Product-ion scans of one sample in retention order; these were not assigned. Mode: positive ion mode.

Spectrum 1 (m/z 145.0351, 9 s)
84.960 100
122.019 60
102.970 27
120.981 15
97.008 5
121.966 5
56.965 5
85.963 3

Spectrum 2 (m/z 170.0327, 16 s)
147.025 100
119.030 57
137.041 38
112.896 30
165.036 29
126.055 15
128.019 11
96.922 10
148.026 8
146.030 7
152.022 6
124.087 6
108.044 5
129.013 5
138.055 5
152.071 4
61.040 4
101.020 4
120.031 3
170.031 3
100.024 3
118.035 2
130.017 2
138.042 2
105.003 2

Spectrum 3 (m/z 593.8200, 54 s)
70.065 100
157.097 56
127.087 20
155.082 9
244.129 9
341.182 9
185.092 9
335.792 6
129.102 6
423.893 5
371.023 5
98.919 5
562.074 4
383.682 4
325.885 4
185.176 4
144.892 4
71.982 3

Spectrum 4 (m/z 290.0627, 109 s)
290.063 100
266.911 11
192.911 9
248.901 8
84.044 6
151.039 6
136.075 6
264.707 6
103.903 5
70.065 5
86.084 5
91.931 5
85.002 4
57.071 4
124.001 4

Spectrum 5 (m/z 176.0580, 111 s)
128.951 100
146.961 81
125.002 40
135.945 38
153.956 32
55.935 29
144.036 21
125.961 21
88.969 19
106.992 16
158.961 12
136.040 12
127.034 11
92.986 11
107.950 11
114.971 10
134.013 10
97.008 10
138.067 10
56.965 10
153.042 9
158.003 8
90.948 6
74.976 6
72.937 6
116.002 6
145.028 6
106.979 5
135.031 3
70.958 3
126.015 3
165.052 3
110.997 3
151.098 2

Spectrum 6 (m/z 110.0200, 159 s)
87.004 100
96.009 15
88.023 8
79.018 7
56.965 7
77.999 6
86.006 4
72.937 3
88.004 3
90.948 3
60.045 2
97.009 2

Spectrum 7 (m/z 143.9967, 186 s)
84.960 100
79.018 65
88.023 46
122.019 37
102.970 25
120.981 14
56.965 9
120.024 8
70.013 7
121.966 4
97.008 4
134.013 3
83.086 3

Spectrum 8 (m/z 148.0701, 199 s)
105.033 100
124.015 34
56.965 21
88.953 18
125.961 13
97.007 11
123.964 6
130.966 6
142.026 5
91.930 4
121.100 3
95.049 3
89.940 3
93.070 3
57.070 3
84.045 3
96.950 3
69.070 3
85.118 2
54.029 2

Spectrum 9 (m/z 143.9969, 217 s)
84.960 100
79.018 92
88.023 60
122.019 40
102.970 26
56.965 15
120.981 15
70.013 9
121.966 8
120.024 7
69.070 5
97.008 4
134.013 4
90.020 3
97.028 3
81.015 2
55.055 2
116.002 2

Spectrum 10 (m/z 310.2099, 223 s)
250.178 100
156.077 15
156.012 12
108.044 7
251.182 5
101.060 3
218.022 3
92.050 2
81.070 2
245.101 2
59.049 2

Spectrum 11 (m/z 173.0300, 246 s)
150.014 100
122.019 56
148.977 17
132.003 16
149.941 14
99.003 13
130.966 6
90.903 5
107.950 4
131.930 4
125.961 2

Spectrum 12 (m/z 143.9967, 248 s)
79.018 100
88.023 68
84.960 45
122.019 18
56.965 14
70.013 12
102.970 11
120.981 7
121.966 5
97.028 4
120.024 3
81.014 2
80.016 2

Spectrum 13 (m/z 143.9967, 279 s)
79.018 100
88.023 71
84.960 25
122.019 15
56.965 13
70.013 13
102.970 6
121.966 6
97.028 4
120.981 4
91.028 2

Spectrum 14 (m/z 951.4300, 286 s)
155.070 100
99.044 18
173.080 16
141.055 15
81.034 10
95.049 10
70.066 5
120.081 5
136.076 5
111.044 5
125.060 5
86.097 4
159.065 4
109.028 3
97.065 3
191.091 3
72.081 3
127.076 3
156.075 3
113.060 2
85.028 2
147.045 2
121.102 2

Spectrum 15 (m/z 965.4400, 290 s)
155.070 100
95.049 16
99.044 16
141.055 15
173.081 12
127.076 7
109.028 6
81.034 5
111.044 5
205.106 5
125.059 5
70.066 4
191.091 4
156.074 3
493.388 3
71.049 3
633.853 3
119.085 3
85.065 3

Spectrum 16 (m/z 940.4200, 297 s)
155.071 100
99.044 25
141.055 22
81.034 15
159.065 13
97.029 11
95.049 11
85.029 7
173.081 7
109.029 7
156.074 6
111.044 6
125.060 5
191.091 5
704.859 5
127.038 4
87.044 4
783.345 4
913.526 4
113.059 4
70.065 4
205.107 4
75.044 4
693.319 4
79.054 3
385.025 3
221.838 3
470.968 3
488.714 3
634.670 3
127.076 3
63.023 3
59.049 3

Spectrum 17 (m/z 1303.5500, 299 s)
155.070 100
141.055 24
99.044 20
173.081 14
95.049 13
159.066 10
109.028 10
111.044 9
125.060 9
81.034 8
85.029 7
156.074 7
127.076 7
199.097 6
191.091 6
127.039 5
113.060 5
59.050 4
87.044 4
75.044 4
97.028 4
205.107 2

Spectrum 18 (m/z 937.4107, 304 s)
155.070 100
141.055 18
99.044 16
95.049 11
173.081 11
159.065 8
85.028 7
191.092 7
125.059 7
109.028 7
81.034 7
127.039 5
127.075 5
111.044 4
75.044 4
113.060 4
156.074 4
205.106 3
97.028 3

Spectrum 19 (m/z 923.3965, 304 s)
155.070 100
141.055 26
99.044 22
85.029 12
159.065 11
95.049 10
173.081 10
109.028 9
81.034 7
125.060 7
111.044 6
113.060 6
191.091 6
127.039 6
156.074 5
97.028 5
75.044 5
127.075 3
70.065 2

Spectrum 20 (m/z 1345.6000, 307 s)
155.070 100
141.055 19
99.044 18
95.049 14
173.081 12
81.034 10
125.060 9
109.028 8
156.073 8
111.044 7
85.029 7
127.075 6
191.091 6
199.096 5
159.065 5
97.029 5
127.039 5
87.044 4
205.108 4
59.050 4
71.050 4
113.060 3
75.044 2

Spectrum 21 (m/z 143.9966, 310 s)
79.018 100
88.023 71
84.960 18
56.965 13
70.013 13
122.019 11
121.966 11
102.970 5
97.028 4
59.050 4
120.981 3
81.014 2

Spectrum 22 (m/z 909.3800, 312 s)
155.070 100
99.044 23
141.054 19
109.028 11
159.065 11
85.029 11
95.049 11
125.060 10
173.081 9
81.033 5
127.039 4
127.075 4
87.044 4
156.074 3
97.028 3
199.099 3
177.076 3
885.992 3
694.424 3
236.245 3
191.091 3
111.044 3
447.351 3
103.963 2
331.093 2
97.065 2
119.070 2

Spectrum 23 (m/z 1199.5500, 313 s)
155.070 100
99.044 19
141.054 16
95.049 13
199.097 12
173.081 9
111.044 8
127.075 8
125.059 8
109.028 7
156.073 6
113.060 6
81.034 6
119.070 6
59.050 3
191.091 3
217.108 3
97.028 3
127.039 3
159.065 3
205.107 2
85.029 2
75.044 2
722.185 2
87.044 2

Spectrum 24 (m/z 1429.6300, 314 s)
155.070 100
141.055 21
99.044 17
95.049 15
173.080 11
81.034 10
111.044 10
125.060 9
156.074 8
109.028 8
127.075 7
159.066 7
199.097 6
113.060 5
191.091 5
127.039 5
85.029 5
59.050 5
119.070 4
97.028 4
75.044 4
205.106 3
71.049 3
87.044 3
217.108 3

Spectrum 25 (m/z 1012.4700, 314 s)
155.070 100
99.044 20
141.054 19
173.081 15
199.097 14
109.028 14
95.049 12
81.034 11
125.060 11
156.074 10
127.038 6
59.050 5
113.060 5
119.070 5
159.065 5
111.044 5
217.107 4
205.106 4
85.028 4
755.314 3
127.075 3
480.739 3
590.516 3
327.235 3
313.099 3
75.044 2

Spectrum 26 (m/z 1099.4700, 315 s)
155.070 100
99.044 23
141.055 22
125.060 10
159.065 10
109.028 10
111.044 9
95.049 9
173.081 8
81.034 8
199.096 8
85.029 7
191.092 7
156.074 6
113.060 6
87.044 3
127.039 3
59.049 3
97.028 3
127.075 3
75.044 2
756.637 2

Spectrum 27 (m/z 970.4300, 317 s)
155.070 100
141.055 23
99.044 19
156.074 18
95.049 14
159.065 6
205.108 6
125.060 6
173.081 5
113.060 5
111.044 5
81.034 4
85.029 4
109.028 4
75.044 3
199.096 3
54.903 3
153.916 3
59.049 3

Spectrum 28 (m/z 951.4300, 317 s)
155.070 100
99.044 18
141.055 17
95.049 14
173.081 10
125.060 8
111.044 6
127.076 6
109.028 6
81.034 5
85.028 5
113.060 4
159.065 4
127.039 4
191.091 4
75.044 4
205.107 3
97.028 3
156.074 3

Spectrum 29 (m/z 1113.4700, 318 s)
155.070 100
141.054 20
99.044 16
95.049 11
173.081 10
109.028 10
81.034 8
159.065 8
85.029 7
111.044 7
191.091 7
125.060 6
199.096 5
113.060 5
127.039 5
127.075 5
205.107 5
87.044 4
75.044 2
156.074 2
97.028 2

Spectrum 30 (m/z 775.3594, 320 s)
155.070 100
99.044 18
95.049 14
141.055 12
173.081 11
125.060 8
85.029 7
81.034 6
127.075 6
109.028 6
111.044 5
113.060 4
159.066 4
156.074 3
71.050 3
127.039 2
75.044 2

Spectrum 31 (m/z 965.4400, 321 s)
155.070 100
99.044 17
141.054 16
95.049 15
173.081 12
125.060 9
81.034 7
111.044 7
127.075 6
113.060 6
109.028 5
205.107 5
156.074 5
85.029 4
159.065 3
75.044 2
127.039 2

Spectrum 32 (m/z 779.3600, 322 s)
155.070 100
141.055 15
95.049 15
99.044 13
156.073 9
173.081 9
125.059 8
127.076 5
159.065 4
109.028 4
81.034 4
113.060 4
85.028 4
127.039 4
111.044 3
348.786 3
491.258 2
249.187 2
71.050 2
542.224 2
358.186 2

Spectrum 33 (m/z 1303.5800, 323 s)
155.070 100
141.055 21
99.044 15
95.049 13
173.081 10
109.029 8
111.044 8
199.096 7
81.034 7
125.059 7
156.074 6
127.075 6
85.029 6
159.065 6
205.108 6
191.092 5
113.060 5
127.039 4
97.028 4
59.050 4
75.044 3
87.044 2
119.071 2

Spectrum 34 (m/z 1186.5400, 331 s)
155.070 100
99.044 18
141.055 17
95.049 10
199.097 10
173.081 9
109.028 8
125.060 8
59.050 7
81.034 7
156.074 7
111.044 7
113.060 6
159.065 6
127.075 6
191.091 4
87.044 4
205.107 4
97.028 4
127.039 2
119.070 2
185.080 2
75.044 2

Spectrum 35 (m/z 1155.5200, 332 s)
155.070 100
141.055 17
99.044 14
95.049 12
173.081 11
125.060 8
127.075 7
205.107 7
81.034 6
109.028 6
111.044 5
191.092 5
156.074 5
113.060 5
159.065 4
85.028 4
199.097 3
127.039 2

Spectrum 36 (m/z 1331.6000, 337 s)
155.070 100
141.055 15
99.044 14
173.081 13
95.049 11
111.044 9
109.028 9
81.034 8
113.060 7
59.050 6
199.096 6
127.075 6
156.074 6
125.060 5
85.028 4
191.091 4
205.107 4
159.066 4
75.044 4
97.029 4
87.044 2

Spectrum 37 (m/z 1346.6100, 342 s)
155.070 100
141.055 17
99.044 15
173.081 14
95.049 13
111.044 9
81.034 8
109.028 7
125.059 7
113.060 7
199.097 6
127.075 6
59.050 5
156.074 5
205.107 5
85.028 5
159.065 5
127.039 4
97.028 4
75.044 2

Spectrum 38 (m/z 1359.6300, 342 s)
155.070 100
141.054 19
95.049 18
99.044 18
173.081 13
111.044 10
125.060 9
109.028 9
199.096 8
81.034 8
156.074 8
59.050 6
127.076 5
205.107 5
159.065 5
113.060 3
127.039 3
97.028 3
75.044 2
85.028 2
71.049 2
191.092 2
185.081 2

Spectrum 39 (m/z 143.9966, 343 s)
79.018 100
88.023 67
121.966 26
84.960 15
56.965 14
70.013 11
122.019 8
62.929 4
97.028 4
102.970 3
59.050 3
81.014 2
120.981 2
103.956 2

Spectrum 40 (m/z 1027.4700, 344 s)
155.070 100
141.054 24
99.044 20
199.096 10
59.050 9
111.044 7
173.081 7
95.049 7
113.060 6
159.065 5
81.034 5
156.074 5
774.118 5
232.984 5
302.037 5
109.029 5
273.080 5
610.525 5
97.029 4
240.139 4
255.958 4
83.054 4
111.993 4
71.049 4
54.965 4

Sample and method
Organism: Homo sapiens
Mass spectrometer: Q Exactive
This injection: material: saliva; extract: 80% methanol; time: 19:00 h
Project: SEED - Saliva Dataset
